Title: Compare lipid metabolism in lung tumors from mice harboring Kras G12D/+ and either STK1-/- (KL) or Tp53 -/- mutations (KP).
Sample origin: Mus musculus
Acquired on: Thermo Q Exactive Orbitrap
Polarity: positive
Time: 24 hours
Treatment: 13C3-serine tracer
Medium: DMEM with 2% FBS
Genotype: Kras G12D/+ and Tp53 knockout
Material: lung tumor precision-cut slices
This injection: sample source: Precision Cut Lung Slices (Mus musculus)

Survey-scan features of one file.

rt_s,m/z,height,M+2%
872,675.532,7.2e5,-
872,893.681,7.1e5,-
872,623.561,2.0e6,-
872,822.732,1.4e6,-
874,690.603,5.3e6,13
874,645.543,3.2e6,-
874,673.578,1.2e6,-
874,846.293,1.7e6,56
874,981.770,7.0e5,-
875,1001.816,1.1e6,-
875,845.738,6.6e6,-
875,632.635,5.6e6,-
875,654.567,1.5e6,-
875,874.630,1.4e6,-
875,690.636,1.0e6,-
875,594.582,9.8e5,-
876,603.533,4.4e6,-
877,974.808,6.6e6,-
877,944.710,3.5e6,-
877,959.825,8.7e5,-
877,673.629,2.7e6,-
877,851.697,1.9e6,21
877,634.640,1.2e6,-
877,978.760,1.1e6,-
877,856.723,9.0e5,-
879,674.632,1.5e6,-
879,828.648,7.0e6,23
879,672.626,3.8e6,-
879,728.582,2.0e6,-
879,1000.813,1.9e6,-
879,855.668,1.8e6,-
879,977.757,1.4e6,-
879,878.664,1.4e6,-
879,714.603,7.2e5,-
880,694.670,6.9e6,15
880,629.550,6.5e6,-
880,658.610,2.1e6,39
880,716.619,1.1e6,-
880,826.634,9.7e5,-
880,613.555,8.5e5,-
880,631.566,6.6e6,12
880,655.566,3.9e6,-
880,855.731,1.7e6,-
880,651.532,1.7e6,-
880,677.548,1.6e6,-
880,916.676,1.4e6,-
880,980.767,1.1e6,-
880,600.607,7.5e5,-
882,906.789,2.1e6,-
882,827.637,7.3e5,-
883,858.781,1.3e6,-
883,943.816,9.9e5,-
883,754.692,7.4e5,-
883,856.775,6.3e6,-
883,929.827,5.7e6,-
883,990.755,2.9e6,32
883,958.880,2.7e6,-
883,919.748,2.2e6,25
883,813.547,1.7e6,-
883,917.742,1.5e6,-
883,953.758,1.4e6,-
883,956.767,1.0e6,-
883,891.853,9.7e5,-
883,886.859,8.9e5,-
884,993.764,3.9e6,31
884,667.606,2.3e6,-
884,954.823,2.2e6,-
884,928.825,1.1e6,-
884,856.735,1.0e6,-
884,919.716,3.7e6,-
884,926.817,3.2e6,-
884,1499.411,2.2e6,-
884,1006.880,1.9e6,-
884,979.844,1.3e6,54
885,644.634,6.0e6,18
885,857.779,4.0e6,-
885,832.679,1.7e6,-
885,622.577,1.5e6,-
885,892.677,1.2e6,-
885,786.637,9.5e5,-
885,662.644,7.9e6,16
885,880.815,7.2e6,-
885,666.603,4.5e6,-
885,931.834,2.3e6,-
885,940.808,1.8e6,-
885,893.860,7.9e5,-
886,881.759,1.3e6,-
886,916.738,2.0e6,-
886,1498.410,1.6e6,-
886,1502.409,1.5e6,-
886,816.648,1.2e6,-
886,1419.931,9.8e5,-
886,931.807,9.1e5,-
886,1464.992,7.4e5,-
887,881.819,2.8e6,-
887,927.821,2.2e6,-
887,1397.949,2.1e6,37
888,1414.976,2.2e6,-
888,887.862,7.1e5,-
888,1501.410,2.0e6,-
888,1416.983,1.0e6,-
888,952.745,7.1e5,-
889,877.805,8.2e6,-
889,906.750,7.5e6,17
889,866.790,8.8e5,-
889,828.731,8.8e5,-
889,880.797,8.0e5,-
889,604.528,7.5e5,-
889,574.491,7.3e5,-
889,704.582,1.6e6,-
889,518.369,7.9e5,-
890,1415.979,1.7e6,-
890,653.548,8.4e5,-
890,951.742,1.1e6,-
890,593.550,8.1e5,-
891,648.592,7.1e6,13
891,851.851,2.4e6,-
891,928.775,2.4e6,-
891,608.569,1.5e6,-
891,547.472,8.8e5,-
891,1000.833,1.1e6,-
892,625.596,2.7e6,-
892,846.755,8.1e5,-
892,607.566,3.5e6,-
892,589.555,2.4e6,-
893,877.787,7.0e6,-
893,841.818,5.3e6,-
893,678.665,5.2e6,-
893,847.838,4.3e6,70
893,828.684,2.6e6,-
893,883.808,1.9e6,-
893,759.573,1.7e6,-
893,881.800,1.4e6,-
893,879.765,9.7e5,-
893,955.833,9.6e5,-
893,859.878,7.6e5,-
893,677.663,6.9e6,-
893,843.824,4.4e6,110
893,680.582,3.1e6,-
893,660.665,2.6e6,-
893,867.726,2.1e6,-
893,853.858,1.5e6,66
893,855.776,1.2e6,-
893,580.529,1.1e6,-
894,624.592,6.0e6,-
894,827.710,3.9e6,-
894,862.777,3.8e6,-
894,870.736,3.2e6,-
894,943.748,3.0e6,-
894,852.744,2.8e6,-
894,929.778,1.5e6,-
894,890.725,1.2e6,-
894,857.871,8.3e5,-
894,858.694,1.9e6,17
894,1022.817,1.7e6,-
894,941.742,1.7e6,-
894,829.688,1.4e6,-
894,879.794,1.2e6,-
894,908.768,9.6e5,-
894,879.689,9.1e5,-
895,885.814,1.6e6,-
895,882.804,1.0e6,-
895,915.802,9.9e5,-
896,842.821,3.4e6,-
896,878.790,2.6e6,-
896,944.751,2.2e6,-
896,905.818,2.0e6,-
896,878.761,1.3e6,-
896,551.540,9.1e5,-
896,984.277,8.6e5,-
896,679.680,8.2e5,-
896,878.685,7.5e5,-
896,980.278,2.5e6,85
896,940.739,2.4e6,-
896,887.821,1.2e6,-
896,894.737,1.1e6,-
896,553.501,1.1e6,-
896,526.482,8.7e5,-
897,804.684,1.6e6,-
897,843.684,1.0e6,-
897,869.733,4.6e6,-
897,678.678,1.1e6,-
899,814.688,2.6e6,-
899,693.622,1.4e6,-
899,761.589,1.3e6,-
899,801.684,1.1e6,-
899,552.507,1.0e6,-
899,806.570,9.3e5,-
899,788.617,9.2e5,-
899,893.735,1.9e6,-
900,860.676,1.1e6,-
900,866.745,9.0e5,-
900,692.619,2.5e6,-
900,998.817,2.5e6,-
900,946.726,2.2e6,-
900,1444.001,1.2e6,-
900,942.806,9.3e5,-
900,1002.834,8.0e5,62
900,1032.820,7.3e5,-
901,638.644,8.0e6,-
